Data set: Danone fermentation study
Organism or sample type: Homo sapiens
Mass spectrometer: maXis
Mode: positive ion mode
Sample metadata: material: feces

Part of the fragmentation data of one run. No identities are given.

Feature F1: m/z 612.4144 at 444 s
(117.0923,3)
(175.1362,3)
(186.1227,2)
(244.1687,4)
(249.9657,2)
(291.2188,2)
(337.1035,2)
(609.3829,2)
(610.4246,4)
(612.4131,100)

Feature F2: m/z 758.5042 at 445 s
(164.9369,9)
(212.2425,8)
(244.8718,8)
(284.2631,8)
(337.1090,9)
(431.1322,9)
(441.3908,8)
(560.9008,8)
(596.4569,12)
(758.4995,100)

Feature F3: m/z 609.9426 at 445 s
(117.0923,80)
(200.9490,82)
(337.1008,84)
(487.3222,48)
(576.1646,51)
(601.4263,100)
(604.9970,51)
(607.4304,84)
(608.3806,77)
(608.4107,75)

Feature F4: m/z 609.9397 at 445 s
(117.0910,100)
(175.1312,60)
(186.1259,46)
(233.1730,36)
(255.1550,33)
(302.2120,30)
(505.3383,37)
(596.1218,36)
(607.3748,52)
(607.4152,41)

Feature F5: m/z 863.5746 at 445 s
(134.9977,12)
(204.9196,9)
(365.1504,12)
(553.2484,9)
(559.5343,9)
(817.5915,10)
(860.1026,9)
(860.5570,12)
(861.5698,9)
(863.5723,100)

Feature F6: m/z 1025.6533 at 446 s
(184.0740,5)
(195.0780,5)
(261.1604,6)
(451.3201,8)
(481.1058,5)
(565.7300,6)
(914.2435,8)
(1021.7166,6)
(1023.6523,9)
(1025.6600,100)

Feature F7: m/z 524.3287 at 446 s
(168.0722,9)
(186.9111,8)
(301.1703,10)
(337.1050,13)
(397.3052,11)
(459.2975,10)
(481.3274,8)
(522.3661,8)
(522.5896,15)
(524.3303,100)

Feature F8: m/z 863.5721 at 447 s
(267.1646,12)
(292.9353,9)
(299.2223,9)
(310.9729,9)
(313.2858,10)
(442.1963,9)
(482.2176,10)
(502.7106,11)
(817.5494,12)
(863.5721,100)

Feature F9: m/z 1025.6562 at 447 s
(378.9241,4)
(517.2632,4)
(529.2888,5)
(880.3984,5)
(979.6505,7)
(980.6394,5)
(982.6555,6)
(1021.6999,6)
(1022.2734,4)
(1025.6571,100)

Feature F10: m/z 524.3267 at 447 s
(87.0457,22)
(200.1206,20)
(305.8634,12)
(459.7333,25)
(467.3549,12)
(521.3496,19)
(521.8332,14)
(522.4363,12)
(522.5958,14)
(524.3283,100)

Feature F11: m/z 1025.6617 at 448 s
(226.9463,4)
(241.7510,4)
(414.2963,4)
(519.2707,4)
(575.3779,4)
(979.6738,5)
(1021.6880,7)
(1021.7471,4)
(1022.6057,3)
(1025.6644,100)

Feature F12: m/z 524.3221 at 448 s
(96.0757,9)
(172.1341,14)
(305.9268,10)
(316.2021,9)
(369.8676,14)
(411.0676,9)
(482.2966,12)
(508.3905,10)
(521.3451,10)
(524.3243,100)

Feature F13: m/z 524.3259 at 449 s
(163.1404,9)
(210.1196,8)
(213.1395,8)
(298.2625,11)
(325.2226,8)
(456.6824,7)
(483.3332,10)
(521.0706,8)
(522.6017,17)
(524.3219,100)

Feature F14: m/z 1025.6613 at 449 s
(91.0555,6)
(226.9541,11)
(325.2130,8)
(326.2194,8)
(479.3023,5)
(979.6518,6)
(980.6505,7)
(1021.7358,6)
(1022.7167,6)
(1025.6584,100)

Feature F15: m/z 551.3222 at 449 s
(107.0736,8)
(128.9561,7)
(287.1491,10)
(391.1825,9)
(449.2453,18)
(495.2717,10)
(548.8608,10)
(549.3116,14)
(549.3856,9)
(551.3177,100)

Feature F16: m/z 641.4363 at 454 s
(108.0842,4)
(117.0914,5)
(225.1140,4)
(227.1275,4)
(254.8967,4)
(331.2136,4)
(365.1520,4)
(638.9653,4)
(639.4606,5)
(641.4401,100)

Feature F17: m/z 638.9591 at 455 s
(215.1281,37)
(302.2538,45)
(311.2594,38)
(325.2007,54)
(337.1058,100)
(422.8747,41)
(429.2503,54)
(436.0912,41)
(452.2853,38)
(637.4069,36)

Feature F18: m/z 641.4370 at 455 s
(117.0918,5)
(175.1337,4)
(186.1255,2)
(251.1841,2)
(302.2088,3)
(325.1949,2)
(364.2750,2)
(559.3399,2)
(638.9567,3)
(641.4344,100)

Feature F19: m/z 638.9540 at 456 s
(117.0898,100)
(175.1320,57)
(186.1236,51)
(234.1728,34)
(244.8689,40)
(621.1768,41)
(622.4299,47)
(630.4478,36)
(630.9708,61)
(636.4913,41)

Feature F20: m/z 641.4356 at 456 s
(117.0905,3)
(175.1313,2)
(186.1276,2)
(186.9184,1)
(215.1471,3)
(273.1855,2)
(325.1904,1)
(339.2260,2)
(638.9594,6)
(641.4336,100)

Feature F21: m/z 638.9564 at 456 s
(117.0897,37)
(158.9624,31)
(186.9216,32)
(215.1482,46)
(226.9522,41)
(228.9629,34)
(233.1699,33)
(273.1833,41)
(636.5030,58)
(638.9563,100)

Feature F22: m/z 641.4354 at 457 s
(81.0302,2)
(117.0929,4)
(186.1256,3)
(244.1664,2)
(337.1027,2)
(631.4458,1)
(638.3943,2)
(638.9584,3)
(639.4603,5)
(641.4363,100)

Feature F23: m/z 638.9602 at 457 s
(81.0314,33)
(117.0921,85)
(175.1287,38)
(325.1925,34)
(337.1083,27)
(338.1033,28)
(630.4597,44)
(633.6486,26)
(637.4258,27)
(638.9617,100)

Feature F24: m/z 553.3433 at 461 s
(195.1416,7)
(207.1789,7)
(327.2200,7)
(528.3535,7)
(544.8621,7)
(550.6268,25)
(551.2374,12)
(551.3208,57)
(551.6287,32)
(553.3480,100)

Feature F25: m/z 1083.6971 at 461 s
(164.9326,5)
(186.9096,5)
(246.8701,5)
(312.8565,5)
(395.1692,5)
(427.1863,5)
(591.3045,6)
(843.0177,5)
(1079.7465,11)
(1083.7046,100)

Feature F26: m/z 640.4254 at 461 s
(125.0967,27)
(186.1213,19)
(215.1393,17)
(280.1928,18)
(295.1884,19)
(337.1101,25)
(417.7890,19)
(448.3115,20)
(503.3272,25)
(640.4276,100)

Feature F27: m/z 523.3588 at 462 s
(90.9797,4)
(209.0764,7)
(226.1133,4)
(453.1883,4)
(504.3767,4)
(521.1661,4)
(521.2985,6)
(521.3466,26)
(521.8450,5)
(523.3647,100)

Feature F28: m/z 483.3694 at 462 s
(95.0878,15)
(101.0593,8)
(125.0957,20)
(154.1305,7)
(225.0851,7)
(365.1325,7)
(404.4414,7)
(481.3103,8)
(481.3541,17)
(483.3648,100)

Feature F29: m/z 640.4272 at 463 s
(186.1239,12)
(283.2620,16)
(337.1042,39)
(537.2186,15)
(565.8961,13)
(637.4094,12)
(638.4360,14)
(638.5067,12)
(638.7384,12)
(640.4301,100)

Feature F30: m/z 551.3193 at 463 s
(211.0934,8)
(229.1376,7)
(270.0308,7)
(311.2863,8)
(449.1891,8)
(496.2680,9)
(531.8589,9)
(549.3082,10)
(549.3783,19)
(551.3243,100)

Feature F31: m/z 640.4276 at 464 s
(215.1425,5)
(242.8528,8)
(325.2197,5)
(365.1439,5)
(439.8779,5)
(441.3588,5)
(500.8612,6)
(637.4471,10)
(638.3193,5)
(640.4282,100)

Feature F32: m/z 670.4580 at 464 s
(128.9567,5)
(139.1095,7)
(158.9674,5)
(175.1358,11)
(497.4319,5)
(543.4716,5)
(667.5177,9)
(668.4608,5)
(668.5927,8)
(670.4620,100)

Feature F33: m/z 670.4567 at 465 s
(145.1180,4)
(162.8170,4)
(169.1335,4)
(175.1362,4)
(226.9539,5)
(667.4266,4)
(667.4757,7)
(668.4263,8)
(668.4761,11)
(670.4590,100)

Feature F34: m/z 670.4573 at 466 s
(101.0695,3)
(117.0918,7)
(207.1703,2)
(215.1448,3)
(244.1718,5)
(485.8365,2)
(659.4504,2)
(668.4764,3)
(668.5159,3)
(670.4556,100)

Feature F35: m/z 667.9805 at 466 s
(117.0869,62)
(177.1385,73)
(216.9185,100)
(333.2405,65)
(337.1037,93)
(597.1708,67)
(604.9879,64)
(659.4606,96)
(665.4855,82)
(667.9838,62)

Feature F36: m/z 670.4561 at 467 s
(115.0764,2)
(117.0922,4)
(175.1363,3)
(186.1244,3)
(273.1826,3)
(558.2621,2)
(657.4134,2)
(667.9751,3)
(668.5016,3)
(670.4576,100)

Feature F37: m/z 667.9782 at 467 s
(117.0901,36)
(158.9630,53)
(175.1371,74)
(244.9894,34)
(258.0069,32)
(390.2653,41)
(664.4852,44)
(665.4486,44)
(666.4495,55)
(667.9749,100)

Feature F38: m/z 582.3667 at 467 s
(87.0445,9)
(184.8949,6)
(226.9545,6)
(291.2195,7)
(545.3813,8)
(559.8912,6)
(579.3853,6)
(579.8885,7)
(580.3981,9)
(582.3663,100)

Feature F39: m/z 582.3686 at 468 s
(87.0430,11)
(176.9936,3)
(200.1227,6)
(226.9447,4)
(345.2236,3)
(372.9254,3)
(560.3801,4)
(579.4545,3)
(579.8877,11)
(582.3690,100)

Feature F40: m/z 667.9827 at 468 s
(117.0917,37)
(175.1345,47)
(226.1660,34)
(233.1730,48)
(244.1626,44)
(273.1761,41)
(313.1923,48)
(664.1838,32)
(665.4623,52)
(667.9831,100)

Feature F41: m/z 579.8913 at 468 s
(87.0431,100)
(158.9594,16)
(200.1234,16)
(203.1089,19)
(226.1120,18)
(337.1009,26)
(401.2343,22)
(537.3343,16)
(574.5402,18)
(578.1061,18)

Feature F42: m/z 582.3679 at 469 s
(75.0445,2)
(87.0452,7)
(200.1169,5)
(229.1379,4)
(545.3851,4)
(559.3606,5)
(559.8734,5)
(579.8861,4)
(580.3890,9)
(582.3668,100)

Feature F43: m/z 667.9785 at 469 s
(117.0912,100)
(175.1341,51)
(186.1175,53)
(215.1465,33)
(233.1776,52)
(337.1147,26)
(563.3708,30)
(606.5955,28)
(666.3498,27)
(667.9746,100)

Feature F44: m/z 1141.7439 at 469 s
(88.0488,5)
(155.1095,6)
(226.9598,6)
(343.0247,5)
(782.8260,5)
(938.7811,5)
(1095.7291,8)
(1097.7477,5)
(1133.1676,5)
(1141.7390,100)

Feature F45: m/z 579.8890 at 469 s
(87.0435,88)
(184.0368,41)
(200.1232,47)
(258.1595,38)
(337.1095,71)
(522.0226,42)
(545.8572,47)
(559.3755,100)
(559.8701,61)
(579.8920,51)

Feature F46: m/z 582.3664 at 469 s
(87.0449,11)
(200.1286,6)
(298.3351,3)
(443.2299,3)
(559.8757,3)
(560.3746,4)
(579.3420,3)
(579.8964,5)
(580.3864,7)
(582.3655,100)

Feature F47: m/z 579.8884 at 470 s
(87.0422,48)
(200.1257,100)
(287.2010,68)
(311.2847,66)
(341.1908,48)
(343.2066,53)
(425.8672,48)
(545.4180,65)
(559.3234,55)
(559.8649,65)

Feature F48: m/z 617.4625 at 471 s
(87.0465,12)
(116.0804,10)
(136.0059,10)
(200.1294,11)
(254.9062,10)
(337.1029,22)
(582.8680,23)
(615.2331,10)
(615.3942,17)
(617.4624,100)

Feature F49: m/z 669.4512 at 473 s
(117.0890,19)
(215.1429,12)
(226.9425,14)
(362.9254,16)
(447.2891,11)
(453.0963,11)
(666.4933,11)
(666.9187,11)
(667.4796,20)
(669.4496,100)

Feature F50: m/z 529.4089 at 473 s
(127.1515,10)
(158.9650,6)
(164.9276,7)
(278.2137,7)
(279.0408,8)
(295.2282,6)
(473.2843,8)
(508.8597,7)
(527.2354,6)
(529.4063,100)

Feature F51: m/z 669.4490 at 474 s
(166.1269,5)
(226.9520,6)
(337.1083,6)
(353.0745,6)
(362.9252,5)
(375.2599,5)
(633.0823,5)
(662.6832,5)
(667.5034,6)
(669.4468,100)

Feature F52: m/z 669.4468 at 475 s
(99.0830,6)
(200.9467,5)
(302.1990,5)
(401.3524,6)
(588.4972,5)
(659.9743,7)
(666.9593,7)
(667.4434,6)
(667.8886,6)
(669.4500,100)

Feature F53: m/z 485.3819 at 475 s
(181.1526,6)
(207.9243,11)
(217.9301,8)
(304.8250,8)
(362.8344,8)
(443.2771,11)
(465.3309,7)
(482.3476,7)
(483.3135,8)
(485.3800,100)

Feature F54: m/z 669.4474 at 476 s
(149.0926,5)
(158.9620,11)
(226.9548,9)
(302.7135,7)
(328.1893,7)
(339.1786,7)
(389.9930,6)
(665.8593,5)
(667.7132,7)
(669.4441,100)

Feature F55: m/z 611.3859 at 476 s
(85.1004,9)
(184.8864,12)
(185.1103,7)
(336.9271,10)
(353.1962,8)
(445.3471,7)
(588.3819,13)
(608.9067,15)
(609.3647,8)
(611.3867,100)

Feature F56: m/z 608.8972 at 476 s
(135.1183,33)
(200.1162,37)
(200.9509,100)
(229.1272,36)
(265.9680,33)
(328.9038,36)
(336.9239,54)
(574.8187,39)
(605.4784,37)
(606.4158,39)

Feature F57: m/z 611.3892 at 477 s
(87.0431,14)
(200.1180,6)
(200.9541,13)
(332.2032,5)
(515.3098,5)
(586.8976,5)
(608.2910,5)
(608.3631,5)
(609.3712,6)
(611.3880,100)

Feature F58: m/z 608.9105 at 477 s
(87.0423,100)
(200.1298,34)
(200.9535,89)
(226.9517,44)
(279.2267,36)
(287.1760,60)
(337.1021,47)
(481.2415,35)
(588.3899,38)
(608.9143,39)

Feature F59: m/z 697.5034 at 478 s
(81.0313,73)
(117.0918,100)
(158.9612,74)
(233.1752,48)
(337.1075,51)
(430.9049,69)
(498.9144,30)
(505.3056,35)
(668.4103,40)
(695.9839,33)

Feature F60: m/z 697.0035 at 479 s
(117.0907,79)
(118.0997,27)
(175.1340,36)
(215.1468,46)
(337.1071,80)
(447.3107,46)
(688.9479,29)
(692.2171,29)
(693.4990,31)
(697.0067,100)
